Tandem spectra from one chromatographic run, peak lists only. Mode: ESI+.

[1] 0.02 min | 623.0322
{"MZ": [623.0317,540.0037,477.9850,558.0135,475.9901,455.9824,393.9627,413.9701,415.9656,541.0065,331.9432,351.9503,289.9302,457.9793],
 "rel": [10000,8107,2910,2663,1635,1542,1500,1134,963,797,741,647,498,442]}

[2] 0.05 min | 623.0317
{"MZ": [623.0318,540.0036,477.9855,558.0154,393.9623,475.9888,455.9828,413.9698,415.9675,331.9435,541.0054,351.9504,457.9797,353.9474,289.9304,269.9226],
 "rel": [10000,7980,2860,2491,1645,1606,1424,999,958,953,827,686,471,429,391,363]}

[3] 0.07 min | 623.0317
{"MZ": [623.0320,540.0040,558.0140,477.9852,475.9880,455.9827,393.9633,413.9713,331.9429,415.9668,541.0052,351.9521,289.9302,457.9789,290.9132,395.9600,353.9453],
 "rel": [10000,7300,2469,2410,1574,1330,1308,899,827,814,771,516,484,427,367,362,356]}

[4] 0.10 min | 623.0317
{"MZ": [623.0317,540.0037,477.9853,558.0156,475.9885,393.9636,455.9819,413.9704,415.9652,541.0059,331.9431,351.9502,289.9307,457.9784],
 "rel": [10000,7961,2970,2371,1647,1498,1321,1103,924,913,813,573,478,459]}

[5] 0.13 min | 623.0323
{"MZ": [623.0317,540.0037,477.9856,558.0165,475.9892,393.9625,455.9830,413.9705,541.0059,415.9671,331.9437,351.9497,457.9796,289.9291,269.9217],
 "rel": [10000,7861,2807,2607,1634,1518,1328,1073,1023,871,866,690,530,448,370]}

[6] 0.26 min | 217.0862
{"MZ": [158.9825,115.9756,124.9820,143.9574,140.9708,134.9289,122.9573,94.9757,217.0864,106.9695,125.9454,76.9621,145.9522,103.9831,160.9778,117.9713,85.9698,145.9804,125.9822,116.9745,120.9620,78.9853,156.9855,172.9646,108.9598,97.9633,119.9716,154.9872,144.9501,96.9718,132.9334,107.9333,110.9553,95.9767,124.9516,118.9715],
 "rel": [10000,7305,5669,3943,3003,2605,2192,2157,1837,1610,1460,1455,1439,1342,1274,1135,1115,1083,944,841,692,681,676,536,532,526,516,480,464,459,454,449,444,439,418,413]}

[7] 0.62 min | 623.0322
{"MZ": [623.0314,540.0034,477.9853,558.0148,475.9893,393.9630,455.9818,413.9700,415.9651,541.0078,331.9438,289.9296,351.9510,457.9788],
 "rel": [10000,7524,2889,2616,1711,1607,1535,1059,964,787,737,555,542,452]}

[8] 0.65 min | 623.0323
{"MZ": [623.0320,540.0045,477.9852,558.0142,393.9635,475.9879,455.9827,413.9709,415.9667,541.0060,331.9423,351.9514,289.9304,457.9802],
 "rel": [10000,8024,2761,2409,1530,1474,1338,1050,921,829,767,590,502,435]}

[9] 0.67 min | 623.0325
{"MZ": [623.0321,540.0038,477.9849,558.0143,475.9892,393.9632,455.9817,413.9716,541.0043,415.9657,331.9424,351.9511,289.9313,457.9794,478.9845],
 "rel": [10000,7770,2972,2686,1635,1484,1461,971,915,892,759,595,527,413,411]}

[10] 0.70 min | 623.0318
{"MZ": [623.0320,540.0042,477.9847,558.0143,475.9895,455.9827,393.9627,415.9659,413.9715,541.0071,331.9432,289.9308,351.9513,457.9775],
 "rel": [10000,7679,2961,2369,1543,1469,1468,1008,996,985,655,554,482,391]}

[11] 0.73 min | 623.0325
{"MZ": [623.0314,540.0037,477.9850,558.0154,475.9893,393.9633,455.9833,415.9667,413.9706,541.0064,331.9425,351.9505,457.9791,289.9310],
 "rel": [10000,7097,2712,2351,1627,1451,1328,989,989,851,679,511,449,440]}

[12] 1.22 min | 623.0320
{"MZ": [623.0316,540.0042,477.9855,558.0155,475.9901,455.9829,393.9629,415.9668,413.9705,541.0059,331.9439,351.9511,289.9299,353.9472,395.9604,457.9789],
 "rel": [10000,8534,3015,2564,1828,1768,1683,1244,1004,788,749,652,453,410,395,374]}

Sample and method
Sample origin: Cyanobacteria
Mass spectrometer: maXis
Study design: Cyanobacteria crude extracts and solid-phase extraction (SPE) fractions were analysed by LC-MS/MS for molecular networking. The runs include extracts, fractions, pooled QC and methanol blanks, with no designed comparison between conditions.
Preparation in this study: Extracts and SPE fractions; UltiMate 3000 UPLC, Kinetex 1.7 um C18 column (50x2.1 mm), maXis Impact HD Q-TOF with ESI, Bruker.
Method: C18 reversed phase, ESI, maXis Q-TOF
Study: Cyanobacteria extracts and fractions - LC-MSMS
MassIVE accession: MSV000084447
